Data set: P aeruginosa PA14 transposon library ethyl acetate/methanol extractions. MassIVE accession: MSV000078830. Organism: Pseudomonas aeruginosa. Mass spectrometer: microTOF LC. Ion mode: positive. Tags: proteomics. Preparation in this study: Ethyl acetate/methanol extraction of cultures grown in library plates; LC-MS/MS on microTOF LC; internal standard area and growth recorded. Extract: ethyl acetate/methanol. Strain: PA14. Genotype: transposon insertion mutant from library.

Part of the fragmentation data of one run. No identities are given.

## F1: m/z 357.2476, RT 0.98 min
                 m/z    RelativeIntensity
            244.1368                  100
            147.0778                   32
            130.0525                   21
            322.1044                   11
            245.1317                   10
            185.1657                   10
            193.1382                   10
            226.1150                   10
            293.1999                   10
            114.0918                    9

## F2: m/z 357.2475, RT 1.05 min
                 m/z    RelativeIntensity
            244.1335                  100
            130.0538                   26
            227.1062                   21
             86.1026                   18
            147.0796                   17
            126.0522                    9
            116.0814                    8
            131.0603                    8
            195.1103                    8
            118.0676                    7

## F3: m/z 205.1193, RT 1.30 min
                 m/z    RelativeIntensity
            115.0592                  100
            143.0779                   74
            144.0858                   56
            146.0633                   49
            118.0694                   39
            142.0663                   35
            117.0626                   26
            159.1009                   23
            116.0561                   21
             91.0567                   18

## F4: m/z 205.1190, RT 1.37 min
                 m/z    RelativeIntensity
            118.0696                  100
            143.0763                   77
            146.0677                   74
            144.0843                   62
             91.0585                   37
            170.0629                   34
            115.0608                   34
            132.0844                   32
            142.0705                   29
            117.0624                   28

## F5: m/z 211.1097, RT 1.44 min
                 m/z    RelativeIntensity
            183.0929                  100
            168.0713                   86
            196.0693                   39
            169.0714                   31
            182.0857                   27
            154.0792                   18
            202.9321                   17
            194.0777                   14
            142.0671                   12
            192.0672                   12

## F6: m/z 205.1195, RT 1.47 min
                 m/z    RelativeIntensity
            118.0685                  100
            146.0645                   94
            143.0746                   58
            117.0640                   49
            144.0815                   41
            115.0584                   39
            142.0703                   31
            130.0645                   27
            132.0863                   25
            170.0607                   23

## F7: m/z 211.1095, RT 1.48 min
                 m/z    RelativeIntensity
            168.0709                  100
            183.0927                   49
            196.0629                   32
            169.0768                   22
            197.0707                   21
             83.0656                    9
            167.0729                    8
            184.0993                    8
            182.0889                    7
            191.0705                    6

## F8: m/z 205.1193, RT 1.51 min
                 m/z    RelativeIntensity
            118.0681                  100
            143.0766                   88
            146.0635                   66
            144.0797                   55
            142.0683                   54
            115.0588                   40
            159.0941                   30
            117.0615                   21
            130.0677                   18
            147.0675                   17

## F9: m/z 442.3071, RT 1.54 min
                 m/z    RelativeIntensity
            230.1145                  100
            213.0912                   41
            233.0705                   36
            185.1660                   27
             70.0661                   15
            244.1308                   13
            173.1289                   13
            188.0779                   12
            125.0737                   11
            167.0894                   11

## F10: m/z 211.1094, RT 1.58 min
                 m/z    RelativeIntensity
            168.0716                  100
            183.0959                   43
            196.0673                   28
            169.0726                   20
            182.0906                   13
            197.0730                    7
            197.9959                    6
            181.0788                    4
            123.0928                    4
            142.0615                    4

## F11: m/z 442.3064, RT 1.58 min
                 m/z    RelativeIntensity
            230.1166                  100
            233.0740                   30
            244.1331                   26
            231.1125                   16
             70.0701                   13
            213.0916                   12
            201.1294                   10
             86.0961                    9
             87.0985                    9
            197.1358                    9

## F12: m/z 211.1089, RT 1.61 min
                 m/z    RelativeIntensity
            168.0739                  100
            196.0652                   45
            183.0946                   43
            169.0735                   17
            184.0929                   13
            181.0811                    8
            182.0877                    7
            192.0765                    6
            167.0648                    6
            197.0689                    5

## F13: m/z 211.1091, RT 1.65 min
                 m/z    RelativeIntensity
            168.0719                  100
            183.0944                   48
            196.0657                   46
            169.0760                   13
            197.0700                   11
            184.1016                    8
            179.0600                    5
            166.0691                    4
             84.9584                    4
            131.0675                    4

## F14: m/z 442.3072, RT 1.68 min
                 m/z    RelativeIntensity
            230.1164                  100
            244.1354                   80
            173.1330                   46
            213.0932                   35
            233.0734                   32
             70.0714                   28
            231.1154                   15
            130.0514                   14
            185.1694                   13
            169.1389                   13

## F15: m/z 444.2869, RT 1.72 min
                 m/z    RelativeIntensity
            244.1336                  100
            173.1314                   57
            230.1172                   20
            147.0791                   20
            227.1082                   19
            169.1404                   17
             70.0715                   17
            130.0546                   12
            245.1344                   11
             86.1010                   11

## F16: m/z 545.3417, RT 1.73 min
                 m/z    RelativeIntensity
            215.1425                  100
            230.1166                   48
            316.1949                   25
            331.1566                   23
            332.1685                   18
            212.1035                   15
            202.1234                   13
             70.0715                   11
            298.1813                   10
            231.1227                    9

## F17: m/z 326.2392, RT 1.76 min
                 m/z    RelativeIntensity
            213.1269                  100
            214.1259                   15
            116.0780                   11
            190.0351                   10
             86.0961                    9
            217.1195                    7
            146.0224                    7
             84.0854                    7
            215.1417                    6
            241.0769                    5

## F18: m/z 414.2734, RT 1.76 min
                 m/z    RelativeIntensity
            244.1372                  100
            147.0827                   42
            143.1199                   28
            214.1258                   20
            130.0575                   19
            245.1382                   17
            171.1512                   15
            227.1048                   12
            276.1339                   10
            215.1286                   10

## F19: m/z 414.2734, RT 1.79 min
                 m/z    RelativeIntensity
            244.1321                  100
            147.0811                   96
            213.1270                   52
            245.1431                   24
            130.0524                   22
             86.1001                   19
            227.1101                   19
            143.1199                   10
            198.1304                    8
            226.1182                    6

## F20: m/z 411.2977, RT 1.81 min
                 m/z    RelativeIntensity
            244.1318                  100
            213.1264                   58
            147.0782                   36
            143.1195                   21
            227.1095                   13
            115.0878                   11
            171.1573                   10
            130.0507                    9
            136.0767                    9
            144.1260                    8

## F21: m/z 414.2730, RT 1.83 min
                 m/z    RelativeIntensity
            244.1346                  100
            147.0808                   52
            213.1304                   47
            245.1385                   17
             86.1004                   15
            227.1075                   15
             70.0711                   12
            130.0508                   12
            171.1477                   12
            200.1095                    8

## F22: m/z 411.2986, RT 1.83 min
                 m/z    RelativeIntensity
            213.1267                  100
            147.0802                   22
            244.1305                   21
             70.0685                   14
            171.1517                   13
            130.0554                   10
            230.0134                   10
            199.1411                   10
            181.1326                    9
            214.1375                    7

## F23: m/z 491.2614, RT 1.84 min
                 m/z    RelativeIntensity
            229.1585                  100
            244.1324                   62
            182.0482                   39
            341.1832                   26
            217.1362                   19
            171.0850                   17
             70.0690                   15
            261.1228                   14
            218.1383                   13
            427.2213                   13

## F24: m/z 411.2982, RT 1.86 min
                 m/z    RelativeIntensity
            213.1262                  100
            214.1311                   23
            116.0759                   18
             72.0854                   12
            171.1521                   12
             70.0716                    5
            199.1496                    5
            135.0825                    4

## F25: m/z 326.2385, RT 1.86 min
                 m/z    RelativeIntensity
            213.1289                  100
            183.1512                   15
             86.1022                   14
            159.0805                   14
            229.1604                   10
            113.0729                    9
            173.0496                    8
            272.1660                    8
            171.0430                    8
             70.0716                    8

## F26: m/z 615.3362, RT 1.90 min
                 m/z    RelativeIntensity
            247.1157                  100
            369.1806                   21
            248.1136                   11
            129.1060                   10
            222.1255                    9
            351.1662                    8
            150.0647                    7
            249.1069                    6
            286.1472                    5
            241.1436                    5

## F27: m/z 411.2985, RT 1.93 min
                 m/z    RelativeIntensity
            213.1284                  100
             70.0672                   19
            171.1458                   15
            116.0744                   13
            214.1352                   12
            215.0765                   10
            228.1317                    8
            309.2613                    8
            234.0814                    7
            305.7961                    7

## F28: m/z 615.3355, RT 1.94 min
                 m/z    RelativeIntensity
            247.1151                  100
            229.1594                   24
            248.1133                   23
            240.1338                   14
            369.1816                   11
            258.1189                   11
            215.1419                   11
            257.1206                   10
            209.0988                    9
            371.2429                    9

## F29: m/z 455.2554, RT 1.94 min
                 m/z    RelativeIntensity
            215.1416                  100
            216.1445                   24
            195.0837                   20
             70.0696                   12
            292.1305                    8
            169.1388                    8
            213.0937                    7
            245.1232                    7
            214.1147                    6
            280.1732                    6

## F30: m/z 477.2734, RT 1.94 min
                 m/z    RelativeIntensity
            229.1574                  100
            168.0712                   25
            237.1255                   25
            151.0611                   21
            378.1315                   21
            157.1022                   18
            249.0970                   15
            338.1779                   14
            150.0590                   14
            235.0674                   14

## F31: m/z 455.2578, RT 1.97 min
                 m/z    RelativeIntensity
            215.1430                  100
            167.0827                   11
            195.0806                   10
            169.1319                    9
             84.0480                    9
            245.1264                    8
             70.0688                    7
            292.1363                    7
            197.1266                    6
            277.7988                    5

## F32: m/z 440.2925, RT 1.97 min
                 m/z    RelativeIntensity
            212.1075                  100
            196.0624                   77
            183.1532                   30
            167.0842                   28
            310.1479                   28
            327.1706                   26
            230.1211                   25
            211.1441                   21
            181.0989                   19
            171.0817                   18

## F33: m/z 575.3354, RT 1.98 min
                 m/z    RelativeIntensity
            428.2148                  100
            217.1308                   80
            245.1314                   41
            244.1404                   35
            331.1675                   26
            120.0827                   24
            323.1780                   24
            198.1208                   21
            429.2238                   19
            197.1266                   18

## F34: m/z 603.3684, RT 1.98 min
                 m/z    RelativeIntensity
            244.1314                  100
            147.0784                   23
            233.1324                   20
            227.1069                   17
            197.1304                   17
            407.1909                   13
            245.1254                   12
            130.0569                   11
            361.1936                   10
            342.1898                   10

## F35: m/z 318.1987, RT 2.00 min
                 m/z    RelativeIntensity
            300.1748                  100
            153.1089                   51
            227.1198                   47
            301.1763                   31
            147.1149                   30
            244.1746                   29
            130.0658                   25
             70.0677                   24
            255.1188                   22
            102.0951                   18

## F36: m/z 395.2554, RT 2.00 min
                 m/z    RelativeIntensity
            266.1290                  100
            155.0975                   61
            217.1211                   44
            110.0740                   31
            249.0995                   23
            138.0918                   23
            272.1762                   21
            169.0977                   20
            218.1320                   17
            244.1647                   17

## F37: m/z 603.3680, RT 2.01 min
                 m/z    RelativeIntensity
            244.1346                  100
            147.0814                   16
            136.0795                   13
            197.1350                   13
            169.1377                   12
            261.1275                   12
            360.1946                   11
            245.1285                    7
            233.1326                    5
            504.2477                    5

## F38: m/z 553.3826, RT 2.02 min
                 m/z    RelativeIntensity
            244.1310                  100
            310.2000                   18
            245.1379                   17
            212.1045                   16
            229.1604                   15
            167.0895                   13
            211.1405                   13
            308.1593                   12
            343.1979                   11
            147.0800                   10

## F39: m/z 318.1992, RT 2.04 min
                 m/z    RelativeIntensity
            300.1758                  100
            227.1226                   43
            244.1680                   38
             70.0663                   35
            255.1187                   22
            181.1015                   17
            153.1018                   17
             81.0738                   16
            120.0871                   14
             84.0830                   13

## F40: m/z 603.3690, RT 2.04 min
                 m/z    RelativeIntensity
            244.1341                  100
            147.0803                   14
            197.1315                   11
            245.1359                    8
            407.1977                    8
            233.1320                    7
            169.1394                    7
            504.2511                    6
            136.0786                    6
            227.1085                    5

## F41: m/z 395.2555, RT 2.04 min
                 m/z    RelativeIntensity
            266.1289                  100
            110.0757                   92
            155.0987                   57
            217.1238                   54
            249.1095                   27
            250.1042                   16
            322.1844                   16
            211.1484                   16
            345.1740                   14
            245.1180                   14

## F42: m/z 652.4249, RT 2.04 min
                 m/z    RelativeIntensity
            314.1759                  100
            217.1222                   38
            339.2030                   24
            322.1797                   18
            315.1822                   18
            634.3582                   14
            208.1141                   13
            321.1951                   12
            211.1465                   10
            181.1042                    7

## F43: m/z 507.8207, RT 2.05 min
                 m/z    RelativeIntensity
            217.1240                  100
            314.1763                   46
            363.1812                   40
            474.2128                   35
            266.1273                   35
            235.1246                   28
            345.1677                   27
            286.1483                   25
            491.2325                   24
            110.0765                   24

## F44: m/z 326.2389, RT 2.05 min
                 m/z    RelativeIntensity
            183.1519                  100
            276.1801                   56
             70.0699                   50
            208.1076                   33
            209.1004                   32
            213.1223                   28
            229.1603                   28
            321.2014                   24
            181.1006                   23
             86.1001                   21

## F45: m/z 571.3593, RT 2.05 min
                 m/z    RelativeIntensity
            230.1190                  100
            215.1377                   23
            226.1110                   16
            266.1216                   15
            197.1293                   14
            243.1425                   13
            231.1169                   13
            216.1429                   11
            120.0849                   11
            303.1830                   11

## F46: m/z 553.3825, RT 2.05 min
                 m/z    RelativeIntensity
            244.1331                  100
            147.0830                   23
            211.1471                   21
            183.1553                   10
            212.1210                    8
            229.1476                    7
            197.1402                    6
            184.1012                    6
            327.1692                    5
            245.1331                    5

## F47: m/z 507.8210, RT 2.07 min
                 m/z    RelativeIntensity
            217.1234                  100
            314.1768                   53
            266.1320                   41
            474.2133                   34
            363.1828                   30
            473.2301                   21
            345.1707                   21
            346.1536                   17
            110.0774                   17
            235.1242                   16

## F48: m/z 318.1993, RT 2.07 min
                 m/z    RelativeIntensity
            300.1756                  100
            227.1271                   33
            244.1785                   31
            301.1819                   29
            255.1152                   24
            181.1071                   23
             84.0855                   22
            217.1459                   21
            147.1192                   18
            153.1092                   17

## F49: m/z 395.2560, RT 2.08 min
                 m/z    RelativeIntensity
            217.1203                  100
            155.0956                   88
            266.1304                   84
            110.0761                   77
            249.1027                   59
             70.0701                   27
            339.2057                   21
            238.1245                   21
            287.1521                   17
            221.1117                   17

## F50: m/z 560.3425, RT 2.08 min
                 m/z    RelativeIntensity
            217.1234                  100
            231.1026                   50
            203.1060                   34
            218.1275                    9
            245.1150                    6
            232.1013                    5
            185.0952                    5
            330.2090                    4
             86.0997                    3
            168.0704                    3

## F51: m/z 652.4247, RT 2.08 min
                 m/z    RelativeIntensity
            314.1749                  100
            339.2074                   30
            208.1122                   28
            634.3623                   27
            217.1227                   26
            322.1822                   19
            315.1821                   17
            391.2304                   14
            209.1029                   13
            226.1240                   13

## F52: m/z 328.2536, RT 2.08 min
                 m/z    RelativeIntensity
            229.1594                  100
            215.1427                   33
            183.1506                   28
            230.1646                   22
             70.0696                   18
             86.1022                   15
            116.0748                   15
            208.1147                   14
            276.1895                   14
            213.1247                   12

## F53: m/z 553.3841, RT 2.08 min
                 m/z    RelativeIntensity
            244.1349                  100
            211.1462                   20
            327.1831                   13
            212.1104                   11
            147.0797                    9
            183.1545                    8
            230.1200                    8
            245.1364                    7
            227.1062                    6
            184.1100                    5

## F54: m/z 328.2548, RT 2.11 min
                 m/z    RelativeIntensity
            229.1587                  100
            215.1397                   28
            183.1552                   19
            230.1641                   12
            152.0844                    9
            103.0570                    8
            213.1236                    8
            190.0307                    8
             86.0999                    7
            226.1149                    7

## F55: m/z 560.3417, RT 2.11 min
                 m/z    RelativeIntensity
            217.1215                  100
            231.1010                   38
            245.1174                   36
            203.1064                   18
            199.1122                   10
            218.1273                   10
            244.1359                    6
             86.0999                    6
            169.0986                    5
            259.1387                    5

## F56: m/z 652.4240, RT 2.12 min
                 m/z    RelativeIntensity
            314.1741                  100
            208.1110                   20
            181.1048                   12
            339.2089                   12
            315.1736                   11
            217.1224                   10
             86.0962                   10
            634.3553                   10
            213.1277                    9
            276.1751                    9

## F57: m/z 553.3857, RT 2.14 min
                 m/z    RelativeIntensity
            244.1338                  100
            211.1479                   18
            183.1532                   15
            147.0799                   12
            245.1378                    7
            227.1063                    6
            212.1467                    4
             70.0702                    3
            343.1975                    3

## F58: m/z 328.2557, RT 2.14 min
                 m/z    RelativeIntensity
            215.1440                  100
            229.1580                   36
            216.1448                   30
             70.0715                   25
             86.0983                   12
            208.1137                   10
            183.1534                   10
            213.1275                    9
            172.0475                    7
            112.0786                    6

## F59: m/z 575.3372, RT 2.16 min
                 m/z    RelativeIntensity
            428.2142                  100
            217.1312                   89
            331.1612                   69
            245.1343                   45
            120.0877                   30
            213.1207                   27
            429.2180                   24
            229.1675                   21
            314.1436                   20
            344.1521                   19

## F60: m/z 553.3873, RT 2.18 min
                 m/z    RelativeIntensity
            244.1348                  100
            211.1488                   19
            147.0799                   13
            183.1526                    9
            245.1362                    8
            227.1065                    4
            310.2170                    3

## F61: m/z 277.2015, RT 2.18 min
                 m/z    RelativeIntensity
             70.0699                  100
            211.1478                   74
            183.1535                   71
            169.1393                   55
             86.0997                   47
             84.0474                   42
            147.0810                   40
            227.1086                   36
            184.1578                   28
            244.1316                   24

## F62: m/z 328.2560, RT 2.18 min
                 m/z    RelativeIntensity
            215.1417                  100
            229.1587                   29
            183.1522                   21
            169.1370                   16
             70.0697                   15
            216.1441                   10
            191.0429                    9
            123.0648                    8
            156.0801                    8
            200.1396                    8

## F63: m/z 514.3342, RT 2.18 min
                 m/z    RelativeIntensity
            415.2200                  100
            284.1296                   75
            155.0850                   36
            243.1377                   30
            169.1357                   21
            187.0775                   20
            197.1326                   19
            383.1984                   17
            416.2267                   17
            229.1517                   15

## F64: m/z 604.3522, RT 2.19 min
                 m/z    RelativeIntensity
            227.1025                  100
            261.1283                   85
            326.1800                   57
            197.1330                   56
            489.2360                   55
            233.1342                   53
            169.1375                   53
            360.1974                   36
            441.2346                   21
            262.1338                   19

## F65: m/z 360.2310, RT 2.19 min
                 m/z    RelativeIntensity
            229.1587                  100
            247.1238                   27
            230.1617                   21
            181.1058                   19
            197.1363                   14
             70.0698                   13
            104.0568                   13
            232.9328                   12
            249.1152                   11
            120.0850                   11

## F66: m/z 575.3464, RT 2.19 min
                 m/z    RelativeIntensity
            428.2172                  100
            217.1357                   79
            331.1660                   28
            245.1283                   27
            216.1064                   16
            246.1288                   15
            226.1189                   15
            244.1328                   12
            350.2101                   12
            120.0818                   11

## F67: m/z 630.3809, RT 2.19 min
                 m/z    RelativeIntensity
            244.1326                  100
            391.2010                   22
            245.1376                   14
            419.1949                   10
            369.1875                    9
            129.1069                    9
            392.2023                    8
            147.0775                    8
            256.1310                    7
            337.1907                    7

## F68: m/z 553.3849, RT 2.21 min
                 m/z    RelativeIntensity
            244.1349                  100
            211.1460                   16
            147.0807                   15
            183.1547                   10
            229.1599                    8
            197.1357                    6
            227.1065                    6
            245.1308                    5
            440.2505                    5
             70.0695                    4

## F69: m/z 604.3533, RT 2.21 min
                 m/z    RelativeIntensity
            261.1281                  100
            326.1747                   92
            489.2405                   90
            227.1086                   85
            233.1320                   81
            169.1369                   70
            441.2365                   62
            197.1334                   61
            136.0799                   41
            360.1951                   39

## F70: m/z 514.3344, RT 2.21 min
                 m/z    RelativeIntensity
            284.1287                  100
            415.2206                   84
            155.0843                   40
            416.2276                   27
            197.1315                   26
            229.1655                   24
            243.1357                   23
            159.0863                   22
            383.1948                   21
            318.1684                   19

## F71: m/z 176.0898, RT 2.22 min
                 m/z    RelativeIntensity
            159.0721                  100
            160.0738                   17
            158.0648                   16
            130.0666                   15
            120.0505                    9
            174.0995                    7
            144.0477                    6
            103.0507                    6
            131.0753                    5
            142.0677                    5

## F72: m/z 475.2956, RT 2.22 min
                 m/z    RelativeIntensity
            233.1299                  100
            279.1371                   62
            169.1376                   57
            197.1318                   47
            261.1303                   41
            136.0789                   33
             70.0716                   31
            376.1910                   24
            229.1608                   22
            116.0716                   19

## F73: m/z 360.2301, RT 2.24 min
                 m/z    RelativeIntensity
            229.1597                  100
            230.1621                   23
            104.0564                   18
             70.0692                   15
            120.0814                    7
            217.1388                    6
            227.1036                    6
            181.1032                    5
            183.1514                    5
            201.1119                    5

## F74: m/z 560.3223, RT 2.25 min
                 m/z    RelativeIntensity
            245.1194                  100
            169.1011                   35
            141.1074                   14
            246.1215                   13
            298.1623                    8
            316.1687                    7
            120.0826                    7
            392.1843                    7
            288.1774                    5
            199.1432                    5

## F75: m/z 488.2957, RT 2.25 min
                 m/z    RelativeIntensity
            341.1865                  100
            244.1313                   87
            217.1357                   69
            245.1281                   35
            263.1540                   19
            211.1503                   17
            225.1673                   17
            342.1916                   15
            120.0910                   14
            309.1840                   13

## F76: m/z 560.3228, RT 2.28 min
                 m/z    RelativeIntensity
            245.1186                  100
            169.1014                   23
            141.1069                   12
            246.1212                   10
            120.0843                    7
            392.1835                    7
             70.0707                    5
            316.1712                    5
            217.1365                    4
            170.1023                    4

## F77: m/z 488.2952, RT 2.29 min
                 m/z    RelativeIntensity
            244.1324                  100
            217.1375                   93
            341.1844                   78
            120.0876                   30
            245.1283                   28
             70.0662                   14
            126.0597                   12
            211.1477                   10
            246.1290                    9
             98.0633                    9

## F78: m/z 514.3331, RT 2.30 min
                 m/z    RelativeIntensity
            229.1581                  100
            159.0834                   31
            155.0874                   27
            230.1611                   26
            284.1314                   24
            233.1683                   19
            243.1303                   16
            102.8695                   14
            415.2192                   14
            416.2263                   14

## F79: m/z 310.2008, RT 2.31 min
                 m/z    RelativeIntensity
            244.1727                  100
            217.1385                   55
            147.1171                   54
            120.0850                   45
             84.0852                   24
            226.1623                   24
             70.0698                   20
            104.0574                   16
            130.0931                   16
            209.1252                   15

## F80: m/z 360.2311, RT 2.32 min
                 m/z    RelativeIntensity
            229.1588                  100
            104.0572                   23
            230.1634                   13
             70.0698                    8
            183.1518                    7
            312.1983                    5
            201.1156                    4
            181.0990                    4
            213.1278                    4
            231.1716                    4

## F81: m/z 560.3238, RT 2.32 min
                 m/z    RelativeIntensity
            245.1184                  100
            169.1020                   27
            141.1071                   17
            246.1198                   14
            217.1354                   12
            392.1859                   11
            316.1704                    9
            120.0868                    5
            229.1609                    5
             70.0715                    3

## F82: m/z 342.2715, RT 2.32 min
                 m/z    RelativeIntensity
            229.1592                  100
            230.1592                   15
            183.1501                   13
             86.1013                   11
            232.0579                    9
            259.1593                    6
             70.0715                    6
            215.0864                    5
             98.0655                    5
            211.1040                    5

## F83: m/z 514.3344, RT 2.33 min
                 m/z    RelativeIntensity
            229.1593                  100
            230.1596                   21
            187.0763                   15
            159.0800                   12
            284.1260                    7
            183.1515                    5
            160.0811                    4
             70.0702                    3
            258.1555                    3

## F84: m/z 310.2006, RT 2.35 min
                 m/z    RelativeIntensity
            244.1692                  100
            147.1183                   48
            217.1396                   30
            120.0859                   23
             70.0686                   21
            104.0568                   18
            226.1584                   17
             84.0839                   13
            300.1792                   11
            218.1396                   11

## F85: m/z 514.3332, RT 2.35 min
                 m/z    RelativeIntensity
            229.1564                  100
            230.1654                   14
            241.1227                   14
            223.1344                    9
            102.0566                    9
            187.0656                    9
            243.1377                    9
            160.0870                    9
            325.1892                    8
            327.1808                    8

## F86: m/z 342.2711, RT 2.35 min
                 m/z    RelativeIntensity
            229.1591                  100
             86.0975                   18
            231.1654                   10
             70.0697                   10
            211.0902                   10
            244.1650                    9
            230.1581                    8
            253.1201                    8
            110.0702                    7
            143.0417                    7

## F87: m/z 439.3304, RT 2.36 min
                 m/z    RelativeIntensity
            211.1481                  100
            229.1577                   96
            326.2106                   91
            183.1498                   76
            230.1612                   33
             86.1022                   27
            195.1187                   25
            213.1274                   25
            212.1488                   21
             70.0681                   18

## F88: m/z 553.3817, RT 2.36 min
                 m/z    RelativeIntensity
            229.1588                  100
            212.1110                   37
            325.1858                   33
            440.2530                   22
            309.1500                   19
            184.1148                   18
            211.1438                   17
            230.1520                   13
             86.1022                   12
            213.1165                   11

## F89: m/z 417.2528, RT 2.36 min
                 m/z    RelativeIntensity
            155.0858                  100
            127.0933                   29
             70.0697                   17
            217.1404                   13
            128.0930                   10
            263.1354                   10
            216.1160                   10
            202.1110                    8
            352.1762                    8
            302.1498                    7

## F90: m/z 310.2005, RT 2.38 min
                 m/z    RelativeIntensity
            244.1690                  100
            217.1380                   64
            130.0917                   42
            120.0868                   35
             70.0700                   33
            147.1158                   32
            104.0571                   25
            218.1379                   22
             84.0828                   22
            300.1800                   19

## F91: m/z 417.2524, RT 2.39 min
                 m/z    RelativeIntensity
            155.0860                  100
            127.0903                   55
             70.0676                   17
            120.0845                   14
            263.1445                   12
            116.0746                   11
            156.0829                    9
            217.1411                    9
            274.1516                    7
            258.0314                    7

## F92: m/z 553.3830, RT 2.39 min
                 m/z    RelativeIntensity
            229.1586                  100
            212.1075                   52
            325.1923                   32
            183.1540                   32
            440.2549                   31
            211.1466                   20
            184.1147                   18
            195.0794                   14
            326.1851                   13
            343.1981                   13

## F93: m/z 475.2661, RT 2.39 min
                 m/z    RelativeIntensity
            229.1583                  100
            171.0811                   26
            219.0809                   26
            183.1523                   15
            230.1602                   11
             98.0212                    5
            120.0777                    5
            192.1029                    5
            175.0928                    4
             72.0864                    4

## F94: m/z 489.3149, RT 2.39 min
                 m/z    RelativeIntensity
            233.1316                  100
            211.1471                   96
            183.1523                   81
            261.1267                   71
            279.1366                   40
            136.0798                   30
            376.1945                   30
            262.1291                   20
            234.1345                   17
            245.1341                   17

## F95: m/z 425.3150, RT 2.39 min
                 m/z    RelativeIntensity
            211.1458                  100
            169.1371                   88
            183.1536                   60
            215.1452                   53
            197.1344                   46
             86.1010                   35
            116.0785                   21
            310.2148                   20
             70.0683                   20
            212.1515                   18

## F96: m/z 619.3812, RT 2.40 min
                 m/z    RelativeIntensity
            244.1684                  100
            376.1653                   32
            229.1039                   26
            120.0917                   23
            201.1114                   19
            147.1150                   13
            488.2972                   12
            226.1571                   12
            217.1333                   11
            473.2297                   10

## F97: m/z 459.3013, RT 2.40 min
                 m/z    RelativeIntensity
            263.1429                  100
            360.1962                   48
            229.1584                   24
            169.1367                   22
            361.1977                   21
            126.0594                   15
            213.1260                   13
             98.0654                   12
            157.1007                   10
            314.1231                    9

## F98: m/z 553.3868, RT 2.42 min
                 m/z    RelativeIntensity
            229.1589                  100
            212.1082                   44
            325.1913                   26
            211.1486                   22
            309.1526                   19
            440.2549                   16
            183.1527                   14
            230.1608                   11
            343.2014                   11
            195.0817                   10

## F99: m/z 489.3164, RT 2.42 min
                 m/z    RelativeIntensity
            233.1316                  100
            211.1467                   85
            261.1269                   80
            183.1544                   71
            279.1371                   40
            136.0803                   38
            116.0753                   34
            376.1909                   24
            245.1295                   18
            263.1352                   18

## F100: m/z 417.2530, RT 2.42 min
                 m/z    RelativeIntensity
            155.0869                  100
            127.0911                   28
            120.0842                   28
            217.1360                   12
            371.2064                    9
             86.1020                    8
            244.1645                    8
            263.1485                    8
            282.1571                    7
            156.0925                    7
